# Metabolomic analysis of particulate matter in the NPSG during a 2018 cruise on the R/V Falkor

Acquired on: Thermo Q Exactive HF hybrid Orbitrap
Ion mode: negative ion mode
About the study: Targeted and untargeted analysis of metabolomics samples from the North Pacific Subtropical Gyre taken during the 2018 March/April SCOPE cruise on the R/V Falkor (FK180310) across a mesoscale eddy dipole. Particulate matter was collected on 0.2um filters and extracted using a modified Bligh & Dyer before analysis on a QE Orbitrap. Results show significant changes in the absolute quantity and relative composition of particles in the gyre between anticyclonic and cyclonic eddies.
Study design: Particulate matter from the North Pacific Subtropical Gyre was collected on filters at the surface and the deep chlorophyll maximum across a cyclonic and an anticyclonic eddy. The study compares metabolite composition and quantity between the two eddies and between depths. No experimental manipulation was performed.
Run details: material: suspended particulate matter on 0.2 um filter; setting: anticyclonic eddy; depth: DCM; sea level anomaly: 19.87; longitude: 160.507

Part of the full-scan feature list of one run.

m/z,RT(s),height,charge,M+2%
60.974,657,1.5e5,-,-
99.019,657,1.1e5,-,-
352.146,658,3.2e5,-,-
61.027,658,2.5e5,-,-
375.119,658,2.1e5,-,-
177.040,659,2.6e5,-,-
245.103,659,1.2e5,-,-
83.049,660,1.5e5,-,-
113.023,660,9.6e4,-,-
153.018,660,8.3e4,-,-
60.869,661,5.5e5,-,-
65.013,661,5.2e5,-,-
148.051,661,4.7e5,-,-
66.009,661,4.5e5,-,-
136.051,661,4.1e5,-,-
110.035,661,2.3e5,-,-
93.008,661,2.3e5,-,-
108.019,661,2.0e5,-,-
124.051,661,1.9e5,-,-
149.046,661,1.7e5,-,-
96.008,661,1.6e5,-,-
82.029,662,3.2e5,-,-
207.953,662,1.1e5,-,-
125.899,663,3.1e5,-,-
227.323,663,1.8e5,-,-
61.009,663,1.7e5,-,-
198.955,663,8.0e4,-,-
131.034,664,5.6e5,-,-
132.029,664,2.9e5,-,-
171.138,664,1.7e5,-,-
116.019,664,1.6e5,-,-
158.007,664,1.4e5,-,-
74.024,665,1.6e5,-,-
226.054,665,9.2e4,-,-
68.013,666,4.5e5,-,-
134.035,666,3.3e5,-,-
241.108,666,1.1e5,-,-
113.023,667,9.5e4,-,-
257.103,667,9.0e4,-,-
146.071,667,9.0e4,-,-
133.984,668,6.9e5,-,-
191.056,668,4.9e5,-,-
60.967,668,4.2e5,-,-
115.039,668,3.3e5,-,-
196.025,668,1.7e5,-,-
208.950,668,1.1e5,-,-
273.099,668,9.6e4,-,-
275.114,668,8.2e4,-,-
61.004,669,1.5e5,-,-
560.876,669,1.1e5,-,-
153.018,669,9.3e4,-,-
152.034,669,8.6e4,-,-
157.015,670,1.8e5,-,-
127.896,670,1.2e5,-,-
160.978,670,7.4e4,-,-
134.981,671,6.7e5,1,-
87.044,671,3.4e5,-,-
101.060,671,2.7e5,-,-
156.942,671,1.6e5,-,-
190.918,671,1.1e5,-,-
93.960,671,1.0e5,-,-
135.944,671,9.1e4,-,-
100.039,671,8.9e4,-,-
257.939,672,2.0e5,-,-
273.135,672,1.2e5,-,-
235.119,672,1.1e5,-,-
201.113,672,9.7e4,-,-
227.321,673,1.8e5,-,-
227.318,674,1.8e5,-,-
152.970,674,9.8e4,-,-
157.997,674,9.3e4,-,-
311.169,675,1.2e5,-,-
347.171,675,8.2e4,-,-
94.963,675,1.3e5,-,-
190.974,676,5.3e5,-,-
117.055,676,1.0e5,-,-
148.032,676,8.9e4,-,-
198.955,677,1.0e5,-,-
61.017,679,3.5e5,-,-
108.936,679,1.6e5,-,-
113.060,679,1.4e5,-,-
208.949,681,7.3e4,-,-
148.051,682,5.8e5,-,-
92.024,682,5.4e5,-,-
82.029,682,5.0e5,-,-
130.040,682,5.0e5,-,-
121.043,682,4.5e5,-,-
134.035,682,4.1e5,-,-
118.040,682,4.0e5,-,-
136.051,682,3.9e5,-,-
120.056,682,3.9e5,-,-
122.035,682,3.9e5,-,-
157.051,682,3.7e5,-,-
163.062,682,3.6e5,-,-
186.078,682,3.1e5,-,-
95.024,682,2.6e5,-,-
162.066,682,2.4e5,-,-
110.035,682,2.0e5,-,-
111.019,682,1.8e5,-,-
144.056,682,1.7e5,-,-
